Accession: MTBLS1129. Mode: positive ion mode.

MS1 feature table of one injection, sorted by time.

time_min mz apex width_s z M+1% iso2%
2.82 434.237 1.3e4 3 - - -
2.82 429.728 5.3e3 3 - - -
2.83 521.782 6.7e3 2 1 24 -
2.83 255.945 1.3e4 3 - - -
2.83 236.999 5.3e3 46 - - -
2.84 476.306 5.7e4 2 1 17 -
2.84 481.261 4.0e4 2 1 20 -
2.84 498.947 1.1e4 2 3 82 -
2.84 459.279 9.5e3 2 - - -
2.84 272.933 7.5e3 3 - - -
2.85 307.483 7.8e3 3 1 23 -
2.86 565.605 5.1e4 2 3 88 -
2.86 218.148 5.5e3 3 - - -
2.87 554.268 7.5e3 2 3 91 -
2.87 434.194 6.8e3 2 2 29 -
2.87 231.907 6.2e3 13 - - -
2.87 578.251 5.8e3 2 3 95 -
2.87 469.750 3.2e4 2 - - -
2.87 469.501 2.8e4 2 2 60 -
2.87 625.664 1.1e4 3 3 124 -
2.87 501.605 7.9e3 2 3 86 -
2.87 470.255 7.1e3 2 - - -
2.87 594.613 6.1e3 2 3 119 -
2.87 786.387 6.0e3 3 - - -
2.88 393.955 2.4e4 2 - - -
2.88 402.689 1.8e4 2 2 38 -
2.88 402.939 1.7e4 2 - - -
2.88 474.909 1.5e4 2 3 82 -
2.88 785.391 1.4e4 2 2 95 -
2.88 536.583 1.2e4 2 3 88 -
2.88 360.186 7.7e3 2 - - -
2.88 539.781 5.7e3 2 - - -
2.89 516.306 6.1e3 3 - - -
2.89 562.627 5.0e3 2 3 112 -
2.91 462.743 7.3e3 2 2 49 -
2.91 525.286 3.1e4 2 - - -
2.92 520.332 3.7e4 2 - - -
2.93 572.813 1.4e4 2 2 39 -
2.93 471.261 9.8e3 2 - - -
2.93 471.010 8.6e3 3 2 53 -
2.93 394.857 6.6e3 3 - - -
2.93 583.800 6.5e3 3 2 49 -
2.93 591.786 6.0e3 2 2 55 -
2.93 564.320 1.8e4 3 2 66 -
2.93 394.863 7.0e3 3 - - -
2.93 177.952 5.9e3 29 - - -
2.93 304.210 5.5e3 2 - - -
2.94 532.620 9.6e3 2 3 88 -
2.94 400.238 3.6e4 3 3 74 -
2.95 400.243 3.9e4 2 3 68 -
2.95 599.849 3.4e4 3 2 69 -
2.95 610.845 2.1e4 2 2 67 -
2.95 514.803 1.8e4 2 2 59 -
2.95 279.096 8.4e3 2 - - -
2.95 441.269 7.6e3 2 - - -
2.95 621.837 7.1e3 2 2 74 -
2.95 618.830 6.5e3 2 2 54 -
2.95 460.859 5.9e3 2 3 65 -
2.95 257.975 5.2e3 7 - - -
2.95 97.991 4.5e4 125 - - -
2.95 448.212 3.5e4 2 3 70 -
2.95 671.809 9.0e3 2 2 90 -
2.95 412.885 8.6e3 3 3 71 -
2.95 434.221 5.4e3 2 - - -
2.96 571.333 5.4e3 3 - - -
2.96 529.400 1.4e4 2 1 33 -
2.96 126.991 5.2e3 51 - - -
2.97 265.203 7.7e3 2 - - -
2.97 564.356 3.3e4 2 1 23 -
2.97 569.313 2.1e4 2 - - -
2.97 606.843 5.6e3 2 - - -
2.98 441.181 4.2e4 2 1 18 31
2.98 463.163 1.0e4 2 1 22 35
2.98 276.126 9.5e3 2 - - -
2.99 459.228 5.8e4 2 2 53 -
2.99 611.969 2.5e4 2 3 116 -
2.99 459.982 1.3e4 2 - - -
2.99 377.183 1.0e4 2 1 23 37
2.99 468.713 8.7e3 3 2 52 -
2.99 468.969 8.5e3 2 - - -
2.99 624.616 5.0e3 2 3 87 -
3.00 437.253 8.3e3 3 2 27 -
3.00 183.184 7.9e3 3 - - -
3.00 436.753 5.9e3 2 1 38 -
3.01 539.959 5.8e3 2 - - -
3.02 298.043 5.8e4 2 - - -
3.02 279.093 5.3e4 2 1 15 -
3.02 316.054 2.2e4 2 - - -
3.02 198.939 2.0e4 1 - - -
3.02 318.877 1.2e4 2 - - -
3.02 194.153 1.1e4 120 - - -
3.02 231.907 1.1e4 10 - - -
3.02 120.080 9.8e3 2 - - -
3.02 77.037 6.8e3 2 - - -
3.02 259.989 6.2e3 2 - - -
3.03 783.854 1.3e4 2 2 71 -
3.03 535.559 6.2e3 3 3 76 -
3.03 652.028 5.4e3 2 - - -
3.04 608.385 2.3e4 2 1 27 -
3.04 613.338 1.2e4 2 1 26 -
3.04 553.951 1.2e4 2 3 92 -
3.04 273.955 5.0e3 3 - - -
3.05 646.845 5.2e3 2 2 86 -
3.06 520.267 2.6e4 2 3 78 -
3.06 540.039 6.9e3 2 2 34 -
3.06 779.891 5.9e3 2 2 95 -
3.06 258.212 3.5e4 2 2 39 -
3.06 689.113 8.2e3 2 - - -
3.06 539.789 6.7e3 3 2 77 -
3.06 689.510 6.4e3 2 - - -
3.07 515.420 2.0e4 2 1 33 -
3.07 551.699 6.1e3 2 - - -
3.07 689.311 5.8e3 2 - - -
3.08 481.235 3.0e4 2 3 71 -
3.08 505.765 5.4e3 2 - - -
3.08 268.190 1.5e4 2 - - -
3.08 721.346 7.5e3 2 2 75 -
3.08 558.272 5.4e3 2 - - -
3.09 556.989 1.7e4 2 3 85 -
3.09 491.255 7.6e3 2 3 72 -
3.09 652.411 1.6e4 2 1 30 -
3.09 657.361 9.2e3 2 - - -
3.10 218.151 5.9e3 21 - - -
3.10 674.903 5.1e3 2 - - -
3.10 675.108 5.1e3 2 - - -
3.10 423.569 5.0e3 2 3 71 -
3.11 590.821 9.7e3 2 2 55 -
3.11 539.297 9.6e3 2 3 85 -
3.11 651.328 6.5e3 2 3 115 -
3.11 591.316 6.2e3 2 2 44 -
3.11 726.341 2.7e4 2 2 80 -
3.11 243.206 1.5e4 2 1 16 -
3.11 497.213 1.0e4 2 3 70 -
3.12 506.265 6.3e3 3 2 74 -
3.12 326.826 1.0e4 2 3 54 -
3.12 489.736 9.2e3 2 2 60 -
3.12 506.520 6.9e3 2 2 33 -
3.12 451.216 6.2e3 2 - - -
3.12 680.356 5.4e3 2 1 42 -
3.13 255.942 1.2e4 4 - - -
3.13 345.127 7.2e3 2 - - -
3.14 701.384 5.4e3 3 - - -
3.14 696.434 1.1e4 2 1 33 -
3.15 273.166 1.5e4 4 1 13 -
3.15 713.684 1.4e4 2 3 114 -
3.15 260.185 1.1e4 2 - - -
3.16 239.088 3.3e4 3 1 11 -
3.16 217.107 8.6e3 3 - - -
3.16 904.886 6.4e3 2 2 89 -
3.16 358.713 6.1e3 2 - - -
3.17 204.105 8.7e3 2 - - -
3.18 241.105 1.7e4 2 - - -
3.18 569.277 5.2e3 3 3 105 -
3.19 229.139 1.1e4 3 - - -
3.19 740.460 6.9e3 2 1 47 -
3.21 286.227 2.0e4 2 - - -
3.21 430.243 2.3e4 2 1 23 -
3.23 423.170 9.0e3 3 - - -
3.23 784.486 5.8e3 2 1 37 -
3.23 576.323 5.1e3 2 2 43 -
3.24 431.708 6.4e3 2 2 55 -
3.24 791.423 5.7e3 3 - - -
3.25 645.599 6.0e3 2 - - -
3.25 645.348 5.2e3 2 - - -
3.26 622.348 2.5e4 2 2 64 -
3.26 259.203 2.0e4 3 1 15 -
3.26 633.343 1.1e4 2 2 56 -
3.26 641.322 9.7e3 2 2 63 -
3.26 339.049 9.5e3 3 - - -
3.26 450.039 6.8e3 2 - - -
3.26 215.049 6.8e3 1 - - -
3.26 232.169 5.1e3 2 - - -
3.26 427.883 1.2e4 2 3 65 -
3.26 203.063 9.5e3 4 1 18 -
3.27 423.279 6.0e3 2 - - -
3.28 151.032 8.9e3 3 1 14 -
3.28 554.037 6.2e3 3 - - -
3.28 149.044 1.8e4 2 - - -
3.28 553.785 8.7e3 3 - - -
3.28 553.528 7.4e3 3 2 71 -
3.29 251.006 6.4e3 3 - - -
3.30 736.442 6.6e3 3 1 38 -
3.30 199.187 5.4e3 121 - - -
3.30 299.108 2.3e4 3 1 13 -
3.30 255.942 1.2e4 8 - - -
3.30 272.933 8.2e3 29 - - -
3.30 758.420 5.9e3 3 1 40 -
3.31 406.654 1.3e4 2 2 39 -
3.32 285.131 1.1e4 2 - - -
3.32 445.288 7.1e3 2 - - -
3.32 819.050 6.1e3 4 - - -
3.32 819.252 5.8e3 4 - - -
3.32 766.778 1.0e4 3 - - -
3.33 185.114 2.9e4 2 - - -
3.33 779.702 7.5e3 4 - - -
3.33 247.086 6.4e3 3 - - -
3.33 906.106 6.2e3 2 - - -
3.33 845.963 3.2e4 2 - - -
3.33 939.849 1.5e4 5 - - -
3.33 939.735 1.3e4 4 - - -
